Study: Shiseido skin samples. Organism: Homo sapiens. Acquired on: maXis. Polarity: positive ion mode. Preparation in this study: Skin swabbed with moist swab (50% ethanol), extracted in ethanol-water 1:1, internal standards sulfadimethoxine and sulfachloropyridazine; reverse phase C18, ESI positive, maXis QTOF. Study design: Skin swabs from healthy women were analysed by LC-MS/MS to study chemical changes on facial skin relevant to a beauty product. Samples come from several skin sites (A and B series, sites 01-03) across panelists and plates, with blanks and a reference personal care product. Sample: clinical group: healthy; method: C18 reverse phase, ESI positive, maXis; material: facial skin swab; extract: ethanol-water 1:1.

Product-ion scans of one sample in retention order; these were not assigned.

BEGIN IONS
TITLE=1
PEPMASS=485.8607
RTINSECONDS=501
117.0882 13
133.0871 17
166.0884 18
177.0925 14
188.0964 16
191.1152 14
199.0873 12
209.1236 17
211.1345 18
216.9215 14
228.2297 12
253.3022 16
283.8399 14
287.1455 11
308.1173 13
309.1897 13
333.1813 18
333.2228 26
340.1988 11
351.6940 20
377.2449 11
438.8216 12
461.9889 16
477.3318 18
477.3653 17
482.1011 12
483.3656 100
484.2943 14
END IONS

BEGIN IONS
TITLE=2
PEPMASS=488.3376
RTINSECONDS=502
133.0882 27
177.1094 24
211.1320 18
219.2086 13
249.0732 38
261.9355 20
296.0619 21
305.1322 18
311.3016 18
328.2848 29
331.7145 8
335.3009 13
336.7996 15
361.1855 62
362.2008 11
368.3116 31
391.1929 11
417.2440 27
450.8777 20
455.5526 17
465.2527 17
473.3217 100
481.2605 15
484.9976 22
485.3355 23
486.3451 23
END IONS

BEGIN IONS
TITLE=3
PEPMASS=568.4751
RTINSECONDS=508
133.0848 16
163.1503 13
177.1718 14
217.1964 16
254.8279 10
262.2619 9
282.2028 17
287.2703 12
304.2589 14
330.2164 13
336.2677 11
349.1856 10
362.2638 10
376.2871 18
390.3041 13
406.8208 10
419.3629 9
441.2301 10
473.2789 9
474.3811 13
498.2188 12
505.8820 10
520.4697 10
522.7086 12
531.3634 10
550.4850 18
565.5634 10
568.4716 100
END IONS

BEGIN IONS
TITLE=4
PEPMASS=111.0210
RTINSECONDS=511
88.0031 100
END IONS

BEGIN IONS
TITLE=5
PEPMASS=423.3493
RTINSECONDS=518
141.0925 6
177.1636 9
178.0784 8
191.1465 8
211.2176 11
214.0289 10
255.8493 9
308.9054 4
310.8883 11
340.2769 10
376.8807 11
400.7733 12
404.7249 13
405.3842 9
407.3802 8
423.3469 100
END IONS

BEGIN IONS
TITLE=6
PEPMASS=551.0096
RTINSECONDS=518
82.9462 32
115.9640 24
133.9810 29
135.1144 31
152.1136 28
163.1109 19
171.1048 29
177.1106 20
221.1243 28
262.2557 33
263.2302 27
268.2658 24
280.2635 100
281.2704 21
282.2801 28
283.2622 19
289.2065 30
295.0695 21
296.2540 23
297.2844 20
314.2682 34
315.2603 23
477.3059 19
534.4958 51
535.4139 29
535.4733 23
544.8893 20
548.2875 25
END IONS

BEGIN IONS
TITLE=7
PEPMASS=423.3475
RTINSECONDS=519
185.1101 12
201.0182 6
218.9232 9
308.3394 3
309.7036 2
322.3107 8
337.2240 8
352.8010 9
357.1549 6
405.3746 10
421.3289 8
423.3439 100
END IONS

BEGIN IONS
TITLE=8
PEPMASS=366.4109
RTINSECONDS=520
101.0585 10
212.1040 9
222.2350 9
223.0038 10
239.0011 8
280.8800 8
315.1915 5
320.8214 13
351.1882 6
366.4075 100
END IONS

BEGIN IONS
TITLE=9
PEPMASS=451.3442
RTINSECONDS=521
95.0875 5
157.8647 4
208.0814 5
231.0556 4
284.8116 3
434.3017 2
441.1300 1
449.3745 3
451.3408 100
END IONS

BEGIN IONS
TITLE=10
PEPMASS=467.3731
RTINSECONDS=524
95.0857 6
285.2160 4
287.8085 5
349.2667 5
356.8274 4
367.6880 4
435.3857 4
465.0694 4
465.3752 5
467.3695 100
END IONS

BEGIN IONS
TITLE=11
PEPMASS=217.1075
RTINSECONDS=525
80.9541 71
126.9745 83
148.0857 100
171.0944 83
174.9568 93
215.1016 89
END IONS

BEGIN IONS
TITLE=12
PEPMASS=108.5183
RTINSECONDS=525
98.5079 100
END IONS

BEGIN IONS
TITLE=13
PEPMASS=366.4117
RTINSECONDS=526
300.8894 71
349.2914 88
364.3793 100
END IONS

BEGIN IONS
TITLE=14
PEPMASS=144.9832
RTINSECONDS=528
103.9538 29
103.9708 12
121.9651 100
131.9573 4
144.9807 63
END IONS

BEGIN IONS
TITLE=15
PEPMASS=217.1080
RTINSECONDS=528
150.9574 100
174.9605 74
176.9378 65
END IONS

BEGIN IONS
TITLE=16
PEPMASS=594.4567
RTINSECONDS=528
89.0592 16
89.0837 16
107.0884 35
109.1036 17
111.1209 17
123.1158 23
136.1082 20
151.1494 21
167.0857 17
173.0829 21
190.9059 22
239.1533 17
245.1478 44
349.1802 17
360.2108 18
369.7906 19
397.7759 18
444.3068 16
456.7269 22
484.3373 17
500.3708 20
527.2830 21
543.2926 17
543.9217 17
547.9032 25
551.3055 21
553.4377 16
594.4509 100
END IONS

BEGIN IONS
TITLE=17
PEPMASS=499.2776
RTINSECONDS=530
133.0894 45
177.1119 26
178.2015 6
190.9045 7
304.9133 9
336.2643 6
401.2312 21
433.1838 16
464.2368 7
478.4482 16
480.6939 16
497.2529 28
499.2791 100
END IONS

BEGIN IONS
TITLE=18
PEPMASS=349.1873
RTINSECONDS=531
162.9013 4
165.1272 7
179.8871 7
302.9542 6
347.2078 5
349.1868 100
END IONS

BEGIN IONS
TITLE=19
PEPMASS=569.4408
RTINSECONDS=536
89.0616 9
161.1348 6
178.9838 5
184.8910 6
252.2740 7
284.2610 5
310.3369 6
329.3411 4
330.2951 6
428.4282 4
431.3508 6
445.7401 4
447.2896 4
536.4427 3
537.0041 11
537.4661 4
540.1765 2
563.3777 6
566.5637 7
566.8997 1
567.4016 6
569.4359 100
END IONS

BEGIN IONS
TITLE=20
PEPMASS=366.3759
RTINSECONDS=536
109.0992 6
198.9149 13
199.1842 16
242.8557 21
267.0567 10
296.2934 34
308.2890 16
311.0880 13
331.3609 16
347.3211 13
349.3489 17
350.3469 18
363.9420 18
364.3986 16
366.3754 100
END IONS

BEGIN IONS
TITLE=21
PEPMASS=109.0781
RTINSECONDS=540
109.0774 100
109.1010 17
END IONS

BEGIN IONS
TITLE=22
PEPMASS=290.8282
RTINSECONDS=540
192.1324 68
229.0173 14
242.2430 62
261.2127 47
273.1969 48
289.1266 100
289.1632 71
END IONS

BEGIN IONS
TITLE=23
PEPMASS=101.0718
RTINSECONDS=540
100.0778 23
101.0714 100
END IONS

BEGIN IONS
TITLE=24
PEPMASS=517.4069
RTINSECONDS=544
133.0875 18
158.9682 10
180.8709 8
189.1848 4
191.1247 12
191.8888 14
192.8989 8
203.1820 7
232.8948 7
306.8457 10
339.3312 14
350.2287 10
357.1895 7
390.7448 7
402.1959 13
404.1489 9
473.1396 9
499.1059 9
503.0793 6
505.2873 10
509.0983 2
510.5271 3
515.2762 10
515.3502 5
517.4020 100
END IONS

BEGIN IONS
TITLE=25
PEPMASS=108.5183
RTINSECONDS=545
108.0545 100
END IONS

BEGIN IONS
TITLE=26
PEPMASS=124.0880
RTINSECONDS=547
83.0612 1
124.0873 100
END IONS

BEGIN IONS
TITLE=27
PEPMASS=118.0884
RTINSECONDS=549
100.1157 9
118.0870 100
END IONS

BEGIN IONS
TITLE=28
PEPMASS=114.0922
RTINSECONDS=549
86.0609 13
114.0928 100
END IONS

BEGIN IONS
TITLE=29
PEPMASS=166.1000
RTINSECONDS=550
110.0796 18
125.0806 12
164.1101 6
166.0975 100
END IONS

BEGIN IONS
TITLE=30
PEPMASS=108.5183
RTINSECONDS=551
88.0029 100
END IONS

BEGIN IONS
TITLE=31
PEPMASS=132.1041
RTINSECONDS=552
86.0967 27
106.9640 5
111.0207 27
116.9681 58
117.9573 23
132.1017 100
END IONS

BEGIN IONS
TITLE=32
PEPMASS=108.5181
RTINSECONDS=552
107.9676 51
108.0817 100
END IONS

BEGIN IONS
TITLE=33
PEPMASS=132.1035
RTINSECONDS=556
86.1095 18
100.0158 27
119.9579 12
132.1038 100
END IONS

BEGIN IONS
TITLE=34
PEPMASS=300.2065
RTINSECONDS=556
133.0934 38
159.0720 18
226.1897 39
252.8693 21
255.7656 11
256.8919 16
260.8533 15
283.1771 100
284.1723 30
284.8135 24
298.3102 8
END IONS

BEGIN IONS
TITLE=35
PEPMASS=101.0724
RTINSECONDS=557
100.7198 11
101.0711 100
101.0935 4
END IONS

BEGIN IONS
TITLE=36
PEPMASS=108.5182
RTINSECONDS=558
90.5259 95
99.5100 100
END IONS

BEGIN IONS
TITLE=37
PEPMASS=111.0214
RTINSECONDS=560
100.0159 100
END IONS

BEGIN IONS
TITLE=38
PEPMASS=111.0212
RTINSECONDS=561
100.0119 100
107.0170 66
END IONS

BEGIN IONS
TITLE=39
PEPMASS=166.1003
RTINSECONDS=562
124.0866 64
125.0724 20
125.0875 19
166.0972 100
END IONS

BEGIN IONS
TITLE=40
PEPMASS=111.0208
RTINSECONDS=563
98.0098 100
END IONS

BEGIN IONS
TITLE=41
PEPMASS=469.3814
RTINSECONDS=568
150.0547 2
202.8994 7
288.1751 14
469.3777 100
END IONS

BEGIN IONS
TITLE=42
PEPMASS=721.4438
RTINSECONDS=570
80.9464 18
117.0901 8
157.1071 10
247.2412 5
255.1553 6
283.1518 7
289.2127 6
355.0682 6
407.3025 7
447.2779 5
459.2449 5
482.3612 5
497.3921 18
538.4457 7
548.5340 11
587.5665 5
597.4349 7
607.4718 5
612.3923 5
638.4078 5
654.5073 6
663.4767 100
663.8032 5
664.4822 38
665.4779 6
718.8873 11
719.4763 7
719.5396 6
END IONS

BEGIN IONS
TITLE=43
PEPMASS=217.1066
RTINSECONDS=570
190.1204 18
217.1082 100
END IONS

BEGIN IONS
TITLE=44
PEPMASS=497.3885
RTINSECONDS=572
99.1137 100
480.3850 81
END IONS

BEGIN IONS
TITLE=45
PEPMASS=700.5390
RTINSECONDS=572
115.0759 4
116.0802 22
224.0658 18
263.0390 15
283.1791 15
323.3023 11
331.2233 9
342.2173 11
361.0331 16
371.0922 19
372.2536 16
375.4515 4
397.3801 13
401.3254 18
439.2455 14
446.1146 12
497.3794 100
497.4433 26
498.3841 37
532.4001 21
554.8837 19
580.3322 11
612.4905 11
621.4125 11
637.4778 13
642.5742 8
697.5166 16
END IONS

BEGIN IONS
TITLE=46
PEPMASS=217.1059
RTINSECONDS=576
199.1365 8
217.1037 100
END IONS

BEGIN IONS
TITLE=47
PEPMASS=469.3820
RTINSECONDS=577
184.8956 12
231.1148 10
287.0091 8
287.1748 6
337.8076 6
396.8298 9
403.2319 2
405.8663 7
424.9844 8
449.0093 7
467.2654 8
469.3794 100
END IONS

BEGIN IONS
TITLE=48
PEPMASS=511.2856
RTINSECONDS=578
80.9454 4
142.9368 100
142.9641 6
144.9319 16
160.9499 16
177.1118 5
190.8992 4
208.9042 5
226.2097 6
226.9442 4
272.2346 5
272.9697 7
284.8110 7
298.1644 4
317.2037 4
343.1084 6
370.1268 3
398.1648 4
457.2435 2
463.7961 5
469.3810 7
481.0157 4
491.8131 5
492.4176 4
509.2326 6
509.3598 7
511.2794 11
END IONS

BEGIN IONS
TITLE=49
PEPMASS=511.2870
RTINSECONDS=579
142.9388 100
160.9490 12
173.0757 4
199.0843 4
216.9270 2
225.0824 6
240.9022 8
256.2465 5
273.2552 5
282.2741 5
341.9754 3
375.7989 3
465.2591 5
469.3970 8
478.2641 5
495.3845 6
END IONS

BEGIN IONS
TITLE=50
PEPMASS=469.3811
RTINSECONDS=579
90.9763 21
162.9093 3
240.9664 12
287.1856 13
425.1601 13
436.3412 11
452.2852 9
453.3181 7
469.3795 100
END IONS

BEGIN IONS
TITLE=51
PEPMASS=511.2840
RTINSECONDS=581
142.9383 100
142.9616 7
144.9312 7
160.9592 7
201.1619 3
254.2419 9
282.2791 6
310.2947 3
319.8000 4
346.0320 3
371.3675 5
396.9110 6
449.9531 3
469.3756 8
470.3843 4
508.8080 5
509.5140 3
511.2826 34
END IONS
